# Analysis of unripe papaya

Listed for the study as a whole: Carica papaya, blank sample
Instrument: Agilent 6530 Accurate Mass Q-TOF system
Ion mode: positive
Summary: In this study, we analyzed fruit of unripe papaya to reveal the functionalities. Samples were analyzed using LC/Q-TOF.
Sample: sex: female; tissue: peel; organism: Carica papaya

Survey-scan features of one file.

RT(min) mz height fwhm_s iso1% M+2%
9.66 176.031 1.2e3 1 - -
9.66 139.964 1.9e3 15 - -
9.66 959.963 2.2e3 21 - -
9.68 176.930 2.9e3 52 - -
9.70 98.979 1.4e3 2 - -
9.70 70.958 1.2e3 21 - -
9.71 137.963 1.2e3 3 - -
9.72 77.501 1.2e3 5 - -
9.73 121.139 1.6e3 16 - -
9.74 109.944 1.2e3 8 - -
9.75 191.955 1.6e3 9 - -
9.75 98.981 1.4e3 3 - -
9.75 694.141 1.2e3 9 - -
9.78 189.966 1.2e3 3 - -
9.78 199.999 2.4e3 93 - -
9.78 191.953 1.3e3 1 - -
9.78 154.967 1.3e3 15 - -
9.80 112.957 2.4e3 45 - -
9.80 143.960 1.5e3 8 - -
9.80 172.971 1.2e3 12 - -
9.83 131.930 1.5e3 12 - -
9.84 176.931 2.5e3 3 - -
9.84 186.960 1.6e3 4 - -
9.89 139.965 1.8e3 22 - -
9.90 100.933 1.2e3 5 - -
9.91 184.984 1.2e3 4 - -
9.93 143.958 1.4e3 2 - -
9.95 186.964 1.8e3 6 - -
9.96 122.054 2.8e3 21 - -
9.96 98.976 1.3e3 3 - -
9.97 130.926 1.5e3 14 - -
9.98 111.984 1.5e3 45 - -
10.01 100.933 1.4e3 7 - -
10.02 142.962 1.7e3 11 - -
10.02 143.960 1.5e3 7 - -
10.02 186.962 1.7e3 3 - -
10.02 172.973 1.4e3 15 - -
10.02 98.978 1.4e3 2 - -
10.04 114.982 1.9e3 44 - -
10.04 959.963 1.9e3 21 - -
10.05 159.969 1.5e3 19 - -
10.05 70.957 1.2e3 9 - -
10.05 189.970 1.2e3 4 - -
10.07 154.967 1.3e3 1 - -
10.08 100.933 1.5e3 2 - -
10.08 157.966 2.4e3 185 - -
10.10 99.927 1.2e3 8 - -
10.12 204.982 1.3e3 4 - -
10.13 100.936 1.5e3 3 - -
10.14 186.956 1.3e3 2 - -
10.14 176.024 1.2e3 2 - -
10.14 140.957 1.8e3 2 - -
10.15 694.135 1.4e3 4 - -
10.15 186.961 1.7e3 8 - -
10.18 140.955 2.7e3 39 - -
10.19 112.956 1.6e3 2 - -
10.19 98.976 1.5e3 3 - -
10.20 100.936 1.3e3 4 - -
10.21 172.975 1.5e3 3 - -
10.22 99.967 1.2e3 5 - -
10.24 139.966 1.9e3 6 - -
10.25 204.983 1.3e3 5 - -
10.25 172.971 1.2e3 8 - -
10.25 156.972 1.2e3 19 - -
10.29 99.926 1.3e3 12 - -
10.31 154.968 1.3e3 14 - -
10.31 98.974 1.3e3 3 - -
10.35 98.977 1.3e3 5 - -
10.36 70.958 1.2e3 25 - -
10.36 131.930 1.7e3 24 - -
10.36 100.933 1.4e3 10 - -
10.37 186.959 1.4e3 4 - -
10.37 139.964 1.6e3 4 - -
10.38 133.067 2.3e3 32 - -
10.38 116.053 2.0e3 3 - -
10.38 112.957 1.8e3 24 - -
10.38 143.960 1.5e3 49 - -
10.39 113.962 1.3e3 2 - -
10.39 959.964 2.2e3 21 - -
10.39 142.963 2.1e3 24 - -
10.41 100.937 1.2e3 2 - -
10.43 100.931 1.5e3 3 - -
10.45 99.969 1.5e3 7 - -
10.46 159.970 1.3e3 16 - -
10.46 112.956 1.5e3 3 - -
10.47 176.027 1.3e3 14 - -
10.48 204.984 1.2e3 18 - -
10.49 186.966 1.4e3 2 - -
10.51 112.958 1.4e3 2 - -
10.54 142.961 1.8e3 7 - -
10.55 176.026 1.2e3 8 - -
10.56 191.954 2.0e3 46 - -
10.56 172.973 1.2e3 4 - -
10.57 184.985 1.3e3 4 - -
10.58 130.925 1.2e3 12 - -
10.61 121.139 1.6e3 16 - -
10.62 140.955 2.6e3 27 - -
10.64 128.951 3.0e3 22 - -
10.66 191.955 1.6e3 8 - -
10.67 199.999 2.1e3 14 - -
10.67 98.977 1.5e3 13 - -
10.68 122.053 3.0e3 21 - -
10.68 186.963 1.5e3 1 - -
10.68 176.029 1.3e3 3 - -
10.68 130.926 1.3e3 6 - -
10.69 112.957 1.4e3 14 - -
10.69 204.983 1.3e3 14 - -
10.70 100.935 1.3e3 4 - -
10.71 249.995 2.7e3 82 - -
10.71 99.927 1.2e3 6 - -
10.72 191.952 1.7e3 3 - -
10.72 159.967 1.5e3 2 - -
10.72 154.967 1.4e3 21 - -
10.74 133.068 2.2e3 30 - -
10.74 89.940 1.2e3 7 - -
10.76 139.965 1.9e3 32 - -
10.76 99.968 1.6e3 22 - -
10.76 100.933 1.3e3 3 - -
10.78 186.964 1.3e3 6 - -
10.80 176.028 1.2e3 10 - -
10.81 142.962 2.0e3 33 - -
10.81 98.973 1.3e3 2 - -
10.81 121.138 1.9e3 21 - -
10.83 191.954 2.2e3 23 - -
10.83 131.930 1.6e3 19 - -
10.83 140.954 2.7e3 15 - -
10.83 98.978 1.5e3 3 - -
10.83 159.969 1.3e3 13 - -
10.85 156.971 1.2e3 14 - -
10.86 99.927 1.4e3 2 - -
10.90 186.962 1.7e3 7 - -
10.91 154.967 1.5e3 31 - -
10.91 143.962 1.3e3 3 - -
10.93 186.965 1.5e3 3 - -
10.93 200.001 1.9e3 2 - -
10.94 204.984 1.2e3 5 - -
10.95 100.934 1.3e3 3 - -
10.96 139.968 1.7e3 3 - -
10.97 111.984 1.3e3 28 - -
10.97 143.959 1.5e3 9 - -
10.99 959.964 2.0e3 14 - -
11.01 172.971 1.3e3 2 - -
11.02 159.967 1.2e3 3 - -
11.02 249.994 2.5e3 4 - -
11.03 143.961 1.3e3 6 - -
11.03 130.925 1.2e3 9 - -
11.04 139.964 1.7e3 11 - -
11.04 131.929 1.6e3 13 - -
11.05 186.967 1.2e3 4 - -
11.06 98.979 1.7e3 2 - -
11.07 176.027 1.4e3 17 - -
11.09 204.985 1.3e3 5 - -
11.10 182.982 2.9e3 11 - -
11.10 159.969 1.4e3 15 - -
11.11 112.957 1.6e3 29 - -
11.11 186.963 1.2e3 5 - -
11.13 143.031 1.3e3 3 - -
11.15 249.995 2.7e3 13 - -
11.15 130.925 1.3e3 11 - -
11.15 156.974 1.2e3 7 - -
11.16 139.965 2.0e3 6 - -
11.16 143.959 1.9e3 13 - -
11.18 139.967 1.4e3 2 - -
11.18 142.053 1.2e3 8 - -
11.20 100.934 1.4e3 6 - -
11.24 204.983 1.6e3 11 - -
11.25 131.930 1.4e3 12 - -
11.26 189.967 1.2e3 7 - -
11.27 142.962 1.9e3 11 - -
11.27 100.936 1.4e3 11 - -
11.27 112.960 1.2e3 2 - -
11.29 140.955 2.5e3 16 - -
11.29 249.997 2.4e3 4 - -
11.32 189.965 1.3e3 3 - -
11.32 199.999 2.3e3 30 - -
11.32 112.957 1.9e3 2 - -
11.32 172.974 1.2e3 6 - -
11.32 191.954 1.8e3 20 - -
11.34 112.960 1.4e3 2 - -
11.34 111.983 1.4e3 25 - -
11.35 130.924 1.4e3 4 - -
11.36 154.967 1.3e3 14 - -
11.37 694.141 1.2e3 17 - -
11.40 139.965 1.9e3 15 - -
11.42 112.958 1.6e3 13 - -
11.43 143.959 1.7e3 35 - -
11.43 98.978 1.3e3 2 - -
11.44 176.027 1.3e3 7 - -
11.45 189.966 1.2e3 6 - -
11.45 59.050 1.2e3 6 - -
11.45 156.971 1.2e3 22 - -
11.46 87.925 2.1e3 71 - -
11.47 217.954 1.3e3 3 - -
11.48 199.999 2.5e3 18 - -
11.48 172.971 1.4e3 7 - -
11.48 150.045 1.2e3 6 - -
11.49 959.964 2.0e3 21 - -
11.49 159.970 1.4e3 27 - -
11.50 131.930 1.3e3 7 - -
11.51 157.966 2.3e3 65 - -
